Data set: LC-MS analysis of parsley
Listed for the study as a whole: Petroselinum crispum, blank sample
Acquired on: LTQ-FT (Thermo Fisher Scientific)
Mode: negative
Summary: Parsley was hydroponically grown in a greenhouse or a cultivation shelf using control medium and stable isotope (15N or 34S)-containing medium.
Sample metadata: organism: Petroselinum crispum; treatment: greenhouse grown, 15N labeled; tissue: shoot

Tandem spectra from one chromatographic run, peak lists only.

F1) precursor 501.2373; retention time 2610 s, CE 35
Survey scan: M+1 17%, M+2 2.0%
m/z, 相対強度
467.3464, 0.050
483.3114, 1.000

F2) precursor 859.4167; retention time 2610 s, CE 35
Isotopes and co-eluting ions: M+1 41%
m/z, 相対強度
359.3836, 0.064
521.1920, 0.242
679.4525, 0.049
682.5798, 0.064
683.4196, 0.370
797.3831, 0.048
823.3912, 0.046
840.3784, 0.208
841.4150, 1.000

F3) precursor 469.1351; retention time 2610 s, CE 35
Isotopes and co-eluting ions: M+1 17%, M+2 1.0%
m/z, 相対強度
161.0500, 0.075
325.1001, 1.000
326.2074, 0.297
367.0514, 0.120

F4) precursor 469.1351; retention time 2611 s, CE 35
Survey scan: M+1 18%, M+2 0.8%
m/z, 相対強度
161.0078, 0.070
325.0878, 1.000
367.2352, 0.137

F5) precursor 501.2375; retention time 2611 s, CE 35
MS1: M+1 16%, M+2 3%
m/z, 相対強度
467.3642, 0.046
483.2637, 1.000

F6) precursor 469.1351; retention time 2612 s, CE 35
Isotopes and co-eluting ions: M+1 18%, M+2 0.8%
m/z, 相対強度
161.0432, 0.076
325.1393, 1.000
326.1609, 0.440
367.1362, 0.083
368.2058, 0.059

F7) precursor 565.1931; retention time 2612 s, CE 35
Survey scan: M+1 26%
m/z, 相対強度
229.1135, 0.189
327.1565, 0.427
328.2121, 0.421
329.1932, 0.389
331.1489, 0.188
339.1150, 1.000
340.2534, 0.213
341.0741, 0.856
357.0295, 0.197
358.1737, 0.300
361.3530, 0.194
386.1788, 0.165
391.2405, 0.300
404.3730, 0.168
459.3661, 0.346
477.5743, 0.375
495.4116, 0.282
504.5857, 0.287
507.3380, 0.585
519.2939, 0.266
521.2186, 0.192
523.4418, 0.198
530.5064, 0.167
531.3736, 0.245
547.0748, 0.293
548.5095, 0.988
549.4102, 0.842
557.8669, 0.208

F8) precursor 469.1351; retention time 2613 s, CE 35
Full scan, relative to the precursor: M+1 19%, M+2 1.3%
m/z, 相対強度
160.9879, 0.053
325.1793, 0.629
326.1036, 1.000
367.0239, 0.040
368.1114, 0.119

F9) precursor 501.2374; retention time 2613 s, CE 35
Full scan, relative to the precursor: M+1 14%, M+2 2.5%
m/z, 相対強度
467.3459, 0.046
483.2685, 1.000

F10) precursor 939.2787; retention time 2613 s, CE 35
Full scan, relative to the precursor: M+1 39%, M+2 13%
m/z, 相対強度
337.1816, 0.493
460.2214, 0.245
477.3042, 0.142
488.3415, 0.212
605.2357, 0.747
609.0959, 0.400
641.5395, 0.575
681.2068, 0.476
763.1116, 0.142
775.3064, 1.000
831.2879, 0.171
835.3057, 0.186
853.1058, 0.172
865.3373, 0.187
890.9358, 0.625
895.2178, 0.398
903.1293, 0.238
919.2076, 0.414
921.7480, 0.197

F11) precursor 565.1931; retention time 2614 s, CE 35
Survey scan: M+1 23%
m/z, 相対強度
209.1282, 0.128
325.0443, 0.142
327.1012, 0.219
328.2108, 0.631
329.3168, 0.351
337.3908, 0.101
339.2549, 0.503
340.2034, 1.000
341.2780, 0.416
354.9451, 0.106
355.9645, 0.129
357.1670, 0.266
358.0849, 0.323
358.9586, 0.137
360.0105, 0.086
405.2585, 0.188
478.7412, 0.111
479.4030, 0.169
486.8687, 0.086
489.3442, 0.093
491.9404, 0.169
507.2026, 0.143
520.7281, 0.225
521.7130, 0.197
522.4170, 0.099
523.3908, 0.132
548.4013, 0.446
549.2249, 0.342

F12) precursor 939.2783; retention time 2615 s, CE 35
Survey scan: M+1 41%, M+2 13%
m/z, 相対強度
342.3600, 0.108
399.3833, 0.166
493.0320, 0.272
575.3080, 0.234
605.2496, 0.273
612.4207, 0.178
615.5397, 0.550
705.1961, 0.648
761.4294, 0.206
763.2444, 1.000
767.3493, 0.122
783.4542, 0.942
803.0869, 0.426
871.4104, 0.332
881.2258, 0.211
905.7916, 0.150
920.9785, 0.402
923.8033, 0.608

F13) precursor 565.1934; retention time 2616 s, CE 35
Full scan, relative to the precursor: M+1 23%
m/z, 相対強度
271.2341, 0.182
327.1698, 0.335
328.3113, 0.582
329.1439, 0.296
339.1802, 0.602
340.2046, 1.000
341.1949, 0.782
357.0139, 0.259
359.0269, 0.520
360.1680, 0.168
387.2339, 0.424
403.0361, 0.139
404.2758, 0.259
405.2826, 0.327
413.0753, 0.133
432.1266, 0.120
469.2385, 0.225
477.1854, 0.251
478.4009, 0.158
504.5540, 0.128
508.2057, 0.357
520.4926, 0.339
521.5589, 0.258
522.9800, 0.476
525.2949, 0.177
546.5110, 0.176
548.3018, 0.174
549.4805, 0.286

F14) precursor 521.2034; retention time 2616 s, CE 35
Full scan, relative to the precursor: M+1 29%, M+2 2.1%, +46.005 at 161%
m/z, 相対強度
227.0851, 0.193
329.2593, 1.000
359.2502, 0.396

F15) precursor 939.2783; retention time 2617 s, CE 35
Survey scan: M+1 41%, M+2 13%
m/z, 相対強度
404.2419, 0.127
571.6437, 0.324
661.0127, 1.000
720.3804, 0.242
730.3801, 0.176
733.3177, 0.243
746.5532, 0.275
755.4095, 0.286
764.3832, 0.581
778.3992, 0.292
812.4102, 0.320
896.1552, 0.916
904.4393, 0.931
922.6981, 0.780

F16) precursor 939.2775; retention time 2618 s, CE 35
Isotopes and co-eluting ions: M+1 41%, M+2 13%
m/z, 相対強度
448.7474, 0.199
507.1984, 0.357
578.9672, 0.141
663.5549, 0.254
706.8034, 0.227
763.4422, 0.170
789.5349, 0.141
791.3997, 0.588
813.1750, 1.000
895.4526, 0.641
903.6578, 0.625
917.6481, 0.487
920.4807, 0.957
921.5596, 0.871

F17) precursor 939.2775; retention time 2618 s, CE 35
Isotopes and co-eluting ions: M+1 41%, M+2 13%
m/z, 相対強度
358.3357, 0.321
494.1811, 0.198
522.1418, 0.174
541.4048, 0.381
656.4645, 0.136
708.3616, 0.135
760.6520, 0.344
764.3892, 0.256
822.2338, 0.378
835.2862, 0.387
854.4268, 0.427
864.3156, 0.706
892.4832, 0.550
894.6352, 0.323
895.9390, 0.204
896.8420, 0.238
922.3127, 1.000

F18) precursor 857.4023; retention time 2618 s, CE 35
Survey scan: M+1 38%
m/z, 相対強度
357.3751, 0.048
501.4030, 0.046
519.4029, 0.141
525.3709, 0.057
681.4312, 0.375
795.5141, 0.043
797.2271, 0.041
821.3652, 0.049
839.4047, 1.000

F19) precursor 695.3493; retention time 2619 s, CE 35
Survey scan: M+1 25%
m/z, 相対強度
227.1228, 0.071
253.1750, 0.192
269.0915, 0.181
271.1785, 0.115
321.3619, 0.049
331.0662, 0.089
339.3658, 0.076
357.2498, 0.065
402.0837, 0.043
403.1824, 0.653
433.1457, 0.336
501.3356, 0.083
519.3956, 0.280
533.0807, 0.386
545.2070, 0.068
563.2168, 0.065
615.3764, 0.050
635.2617, 0.076
651.2886, 0.089
659.2372, 0.058
677.3153, 1.000

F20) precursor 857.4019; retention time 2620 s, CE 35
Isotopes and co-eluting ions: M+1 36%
m/z, 相対強度
357.3657, 0.052
501.3974, 0.045
519.2896, 0.154
681.2806, 0.363
821.4827, 0.077
839.3552, 1.000

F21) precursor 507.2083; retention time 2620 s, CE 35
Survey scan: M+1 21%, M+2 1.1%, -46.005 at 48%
m/z, 相対強度
156.9862, 0.089
174.9624, 0.055
241.0567, 0.300
273.2044, 0.221
317.2811, 0.042
325.1091, 0.148
327.2712, 0.319
331.3301, 0.115
333.3368, 0.062
345.2073, 0.186
363.1076, 0.066
375.4046, 0.053
389.2773, 0.052
429.3901, 0.072
445.1178, 0.082
447.3542, 0.490
461.2990, 0.827
462.9816, 0.138
465.1682, 0.147
471.3115, 0.076
488.5743, 0.162
489.4587, 1.000

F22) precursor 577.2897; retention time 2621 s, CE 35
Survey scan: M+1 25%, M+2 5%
m/z, 相対強度
162.9729, 0.064
373.1387, 0.041
399.2881, 0.043
401.2612, 0.058
413.0580, 0.410
431.2155, 0.388
433.0747, 0.053
455.3534, 0.042
461.2972, 0.250
481.1528, 0.073
487.3600, 0.047
489.3499, 0.107
513.2987, 1.000
517.3485, 0.111
531.1082, 0.480
533.2424, 0.113
535.3939, 0.041
558.7913, 0.096
559.4096, 0.253

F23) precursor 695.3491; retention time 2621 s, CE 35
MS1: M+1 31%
m/z, 相対強度
253.1328, 0.078
269.0706, 0.626
271.1709, 0.043
321.3399, 0.060
331.2490, 0.073
339.4006, 0.081
357.4323, 0.076
403.2514, 0.322
431.2026, 0.122
433.2017, 0.162
443.2442, 0.046
501.4214, 0.093
519.3023, 0.260
533.1192, 0.192
545.1388, 0.238
563.1257, 0.218
575.1308, 0.079
615.4195, 0.057
635.3037, 0.120
651.2634, 0.108
659.4495, 0.041
677.3619, 1.000

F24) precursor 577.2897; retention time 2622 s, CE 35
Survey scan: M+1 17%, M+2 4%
m/z, 相対強度
373.2363, 0.072
413.2913, 0.189
415.1918, 0.060
431.2281, 0.125
461.2194, 0.188
489.4301, 0.068
513.3932, 1.000
517.2993, 0.110
531.0460, 0.821
533.1632, 0.097
535.3249, 0.067
559.3082, 0.109

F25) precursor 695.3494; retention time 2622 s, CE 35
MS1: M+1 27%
m/z, 相対強度
269.0340, 1.000
311.0533, 0.060
331.1759, 0.060
339.3695, 0.059
357.3785, 0.079
403.2228, 0.221
431.2398, 0.127
433.2637, 0.115
443.1113, 0.096
501.3428, 0.064
519.3140, 0.244
533.1547, 0.125
545.2152, 0.356
563.2009, 0.232
575.1650, 0.067
615.4171, 0.065
635.3676, 0.120
651.2288, 0.182
676.8845, 0.176
677.4939, 0.805

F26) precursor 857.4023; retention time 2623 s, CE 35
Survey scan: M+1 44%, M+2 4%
m/z, 相対強度
357.3958, 0.062
501.3940, 0.045
519.3704, 0.192
551.1604, 0.051
677.3641, 0.042
681.3578, 0.391
821.4005, 0.070
827.3812, 0.054
839.3664, 1.000

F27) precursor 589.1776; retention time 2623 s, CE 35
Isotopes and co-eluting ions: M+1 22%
m/z, 相対強度
301.0716, 0.299
389.2785, 0.082
417.1456, 0.155
545.2462, 1.000
571.3630, 0.153

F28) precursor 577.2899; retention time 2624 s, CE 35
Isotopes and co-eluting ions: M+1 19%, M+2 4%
m/z, 相対強度
413.2157, 0.122
415.1777, 0.054
431.2666, 0.108
461.2930, 0.156
489.3065, 0.045
513.3378, 1.000
517.3784, 0.045
531.0723, 0.450
533.2652, 0.081
559.3503, 0.124

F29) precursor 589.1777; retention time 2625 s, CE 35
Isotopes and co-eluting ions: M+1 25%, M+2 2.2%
m/z, 相対強度
301.1676, 0.224
389.3210, 0.041
417.1437, 0.143
545.2184, 1.000
571.1685, 0.150

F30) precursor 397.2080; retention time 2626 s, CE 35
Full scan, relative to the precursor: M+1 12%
m/z, 相対強度
143.0280, 0.835
148.8069, 0.337
190.9484, 0.299
193.0278, 0.451
207.1885, 0.412
208.0851, 0.486
217.1647, 0.507
221.0940, 0.224
233.2113, 0.217
234.1184, 0.355
238.0163, 0.261
277.1890, 0.889
293.1713, 0.200
299.0756, 0.483
325.2563, 0.167
353.0960, 0.410
369.2506, 0.786
379.7070, 0.449
380.9851, 1.000
382.1586, 0.732

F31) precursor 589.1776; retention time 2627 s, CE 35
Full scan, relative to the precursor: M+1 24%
m/z, 相対強度
301.0737, 0.196
389.3092, 0.045
399.1606, 0.045
417.1556, 0.214
544.6203, 0.053
545.3214, 1.000
571.2761, 0.140

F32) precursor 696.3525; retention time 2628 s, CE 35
m/z, 相対強度
269.0576, 1.000
270.1112, 0.221
311.1776, 0.049
431.2148, 0.057
443.1375, 0.089
501.3909, 0.048
519.3386, 0.106
545.1866, 0.157
546.1656, 0.089
563.1772, 0.135
564.1791, 0.090
677.3107, 0.380
678.4161, 0.086

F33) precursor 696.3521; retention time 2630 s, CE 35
m/z, 相対強度
269.0824, 1.000
270.1116, 0.329
357.2619, 0.047
431.1860, 0.042
443.0598, 0.095
444.2089, 0.072
501.2891, 0.043
519.3177, 0.117
545.1589, 0.126
546.2410, 0.103
563.1458, 0.145
564.1442, 0.107
635.3211, 0.047
677.3278, 0.434
678.4337, 0.154

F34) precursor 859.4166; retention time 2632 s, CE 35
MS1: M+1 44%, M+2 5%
m/z, 相対強度
359.3208, 0.052
520.4413, 0.063
521.4307, 0.173
681.5598, 0.057
682.6769, 0.166
683.4050, 0.277
737.3878, 0.046
779.4748, 0.046
797.4808, 0.042
799.4476, 0.056
823.3652, 0.070
828.5241, 0.064
829.4092, 0.047
840.5071, 0.490
841.3803, 1.000

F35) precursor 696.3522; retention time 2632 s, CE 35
m/z, 相対強度
269.0923, 1.000
270.1436, 0.245
311.2039, 0.053
443.1118, 0.095
444.1764, 0.047
519.3578, 0.100
545.2031, 0.093
546.2367, 0.082
563.1508, 0.132
564.2393, 0.066
635.2866, 0.040
677.3344, 0.348
678.3614, 0.127

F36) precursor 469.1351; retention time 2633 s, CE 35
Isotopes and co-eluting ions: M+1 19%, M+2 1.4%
m/z, 相対強度
160.9612, 0.070
325.1617, 1.000
367.1211, 0.107

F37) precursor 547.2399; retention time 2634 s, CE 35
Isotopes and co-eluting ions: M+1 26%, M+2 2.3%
m/z, 相対強度
311.0797, 0.096
487.3586, 0.050
503.1650, 1.000
505.1218, 0.050
529.4850, 0.047

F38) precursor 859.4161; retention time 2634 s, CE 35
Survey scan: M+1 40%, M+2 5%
m/z, 相対強度
359.3323, 0.060
503.4344, 0.041
520.4667, 0.071
521.3614, 0.167
665.4201, 0.041
681.4484, 0.066
682.5358, 0.143
683.3987, 0.276
737.3793, 0.059
823.4405, 0.049
828.3056, 0.041
829.4573, 0.078
840.2857, 0.415
841.4076, 1.000

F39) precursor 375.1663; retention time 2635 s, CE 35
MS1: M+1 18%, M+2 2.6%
m/z, 相対強度
169.1322, 0.158
173.1523, 0.219
185.0140, 0.068
201.2034, 0.141
202.0328, 0.120
203.2279, 0.201
242.9565, 0.217
269.1010, 0.342
285.2878, 0.414
287.2092, 0.246
295.3512, 0.218
297.0970, 0.068
302.1443, 0.317
303.1037, 0.219
311.3705, 0.224
319.2807, 0.313
329.2491, 0.164
343.0729, 0.151
347.2250, 0.151
357.0960, 1.000
357.7828, 0.069
360.2541, 0.524
361.2321, 0.143

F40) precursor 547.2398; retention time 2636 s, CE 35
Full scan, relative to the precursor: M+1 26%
m/z, 相対強度
311.0438, 0.283
500.5897, 0.053
503.2421, 1.000

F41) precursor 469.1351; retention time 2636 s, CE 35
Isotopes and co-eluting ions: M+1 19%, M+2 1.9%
m/z, 相対強度
160.9543, 0.081
305.2055, 0.043
325.1894, 1.000
367.1635, 0.092

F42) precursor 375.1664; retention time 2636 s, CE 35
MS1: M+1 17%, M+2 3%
m/z, 相対強度
149.0443, 0.122
161.1281, 0.261
201.1909, 0.196
203.1886, 0.113
273.2188, 0.072
285.1167, 0.061
287.2861, 0.486
295.3028, 0.056
303.2532, 0.138
313.3631, 0.122
314.7669, 0.072
321.6562, 0.129
327.2798, 0.098
329.2045, 0.133
331.3495, 0.418
332.8969, 0.051
337.3687, 0.194
343.4157, 0.072
345.1504, 1.000
357.2957, 0.618
360.0681, 0.332

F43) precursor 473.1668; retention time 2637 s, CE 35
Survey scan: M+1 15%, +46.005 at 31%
m/z, 相対強度
148.9972, 0.057
164.0616, 0.094
179.1212, 0.247
191.0399, 0.101
223.2188, 0.072
233.0571, 0.323
293.0936, 1.000
455.1248, 0.057

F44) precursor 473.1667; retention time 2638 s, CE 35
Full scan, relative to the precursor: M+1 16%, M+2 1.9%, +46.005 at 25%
m/z, 相対強度
148.9204, 0.043
164.0706, 0.071
179.1053, 0.211
191.0998, 0.099
233.0847, 0.302
293.0591, 1.000

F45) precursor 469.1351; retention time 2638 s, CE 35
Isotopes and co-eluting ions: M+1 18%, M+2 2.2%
m/z, 相対強度
160.9819, 0.088
325.1605, 1.000
367.1165, 0.106

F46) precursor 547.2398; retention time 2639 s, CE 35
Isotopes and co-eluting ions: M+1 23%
m/z, 相対強度
174.0049, 0.056
175.0776, 0.056
193.0566, 0.233
209.1538, 0.071
210.1694, 0.060
216.9981, 0.084
290.8697, 0.054
310.9530, 0.261
325.2885, 0.126
329.0769, 0.123
336.9567, 0.053
371.1774, 0.443
372.3482, 0.136
415.2104, 0.096
416.4479, 0.060
425.2496, 0.048
430.4458, 0.137
443.2809, 0.066
469.3724, 0.085
485.4208, 0.079
487.1371, 0.610
488.2653, 0.087
504.0531, 1.000
505.0149, 0.231
506.3990, 0.091
529.2205, 0.621
530.4118, 0.153
533.3691, 0.051

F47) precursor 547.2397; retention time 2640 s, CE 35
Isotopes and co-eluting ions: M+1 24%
m/z, 相対強度
174.9983, 0.150
193.0665, 0.286
209.2426, 0.136
234.9957, 0.159
293.1334, 0.203
310.8506, 0.655
312.0182, 0.109
325.2131, 0.168
329.0972, 0.183
337.2001, 0.163
371.2288, 0.690
385.1246, 0.140
415.1226, 0.355
443.2114, 0.125
461.1882, 0.178
469.3876, 0.092
487.2750, 0.445
488.2158, 0.348
495.3726, 0.102
500.8046, 0.149
502.1853, 0.103
503.2571, 0.405
504.1921, 0.731
505.3130, 0.589
506.3101, 0.369
511.3145, 0.175
529.1874, 1.000
530.4318, 0.271

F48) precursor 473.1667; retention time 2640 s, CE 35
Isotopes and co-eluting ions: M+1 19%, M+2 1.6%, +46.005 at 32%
m/z, 相対強度
148.8913, 0.051
164.0101, 0.112
179.0348, 0.246
191.0965, 0.079
233.0990, 0.360
269.2149, 0.062
293.1009, 1.000
399.1624, 0.114
417.2737, 0.075

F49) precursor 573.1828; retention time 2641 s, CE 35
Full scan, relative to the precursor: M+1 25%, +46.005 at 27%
m/z, 相対強度
190.9833, 0.133
235.1108, 0.113
247.1294, 0.041
250.1004, 0.051
265.1052, 1.000
409.1339, 0.059

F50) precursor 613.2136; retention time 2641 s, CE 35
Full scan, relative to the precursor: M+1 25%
m/z, 相対強度
399.1288, 0.371
417.2568, 0.350
539.1622, 0.314
551.3264, 0.050
569.2914, 1.000
595.2202, 0.208

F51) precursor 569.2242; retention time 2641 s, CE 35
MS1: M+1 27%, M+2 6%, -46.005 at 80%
m/z, 相対強度
227.0644, 0.233
257.2259, 0.081
279.2339, 0.203
283.2812, 0.117
284.9504, 0.075
361.3434, 0.182
373.2008, 0.212
387.0745, 0.085
389.3550, 0.257
399.1700, 0.535
407.2708, 0.171
417.2073, 0.657
449.3506, 0.074
453.2142, 0.236
457.1674, 0.261
465.2476, 0.351
481.2776, 0.302
485.3321, 0.136
493.3498, 0.115
494.9899, 0.095
509.1238, 0.271
521.2147, 0.120
523.1316, 0.308
525.2980, 0.491
532.3734, 0.083
539.2314, 0.231
550.5738, 0.111
551.2421, 1.000
